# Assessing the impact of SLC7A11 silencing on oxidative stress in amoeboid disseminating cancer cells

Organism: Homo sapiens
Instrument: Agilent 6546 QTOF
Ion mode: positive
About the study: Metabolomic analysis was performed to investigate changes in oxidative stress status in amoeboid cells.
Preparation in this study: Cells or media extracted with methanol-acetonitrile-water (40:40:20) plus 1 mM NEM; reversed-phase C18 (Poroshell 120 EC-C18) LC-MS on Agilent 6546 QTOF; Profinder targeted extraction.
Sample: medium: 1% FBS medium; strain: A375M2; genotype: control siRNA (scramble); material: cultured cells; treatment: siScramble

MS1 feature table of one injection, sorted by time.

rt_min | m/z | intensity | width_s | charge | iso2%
16.13 | 258.137 | 2.9e3 | 29 | - | -
16.13 | 616.817 | 2.6e3 | 13 | - | -
16.15 | 346.309 | 3.9e3 | 4 | - | -
16.15 | 698.727 | 3.1e3 | 12 | - | -
16.15 | 176.143 | 3.0e3 | 5 | - | -
16.15 | 229.095 | 2.6e3 | 9 | - | -
16.16 | 342.390 | 6.1e3 | 18 | - | -
16.16 | 242.284 | 3.1e3 | 9 | - | -
16.16 | 396.884 | 3.0e3 | 27 | - | -
16.18 | 348.849 | 4.7e3 | 181 | - | -
16.18 | 654.772 | 2.8e3 | 33 | - | -
16.20 | 287.085 | 4.5e3 | 7 | - | -
16.20 | 481.258 | 3.7e3 | 101 | - | -
16.20 | 362.239 | 3.3e3 | 24 | - | -
16.20 | 440.849 | 3.2e3 | 9 | - | -
16.20 | 620.797 | 2.6e3 | 20 | - | -
16.21 | 413.334 | 5.2e3 | 6 | - | -
16.21 | 443.331 | 3.5e3 | 43 | - | -
16.23 | 263.160 | 3.8e3 | 14 | - | -
16.23 | 273.168 | 2.8e3 | 9 | - | -
16.23 | 571.357 | 2.7e3 | 22 | - | -
16.23 | 311.314 | 2.6e3 | 7 | - | -
16.23 | 266.927 | 2.5e3 | 56 | - | -
16.25 | 610.809 | 3.3e3 | 17 | - | -
16.25 | 418.867 | 3.0e3 | 14 | - | -
16.25 | 922.004 | 3.0e3 | 51 | - | -
16.25 | 447.291 | 2.7e3 | 5 | - | -
16.26 | 555.384 | 5.8e3 | 9 | - | -
16.26 | 451.262 | 3.0e3 | 6 | - | -
16.26 | 365.191 | 2.8e3 | 66 | - | -
16.28 | 128.018 | 4.2e3 | 125 | - | -
16.28 | 539.402 | 2.7e3 | 11 | - | -
16.30 | 288.920 | 5.3e3 | 144 | - | -
16.30 | 539.393 | 2.9e3 | 23 | - | -
16.30 | 496.332 | 2.8e3 | 23 | - | -
16.31 | 324.362 | 3.5e3 | 17 | - | -
16.31 | 357.259 | 3.2e3 | 22 | - | -
16.31 | 445.311 | 3.1e3 | 14 | - | -
16.31 | 304.873 | 2.6e3 | 15 | - | -
16.33 | 342.384 | 2.5e3 | 10 | - | -
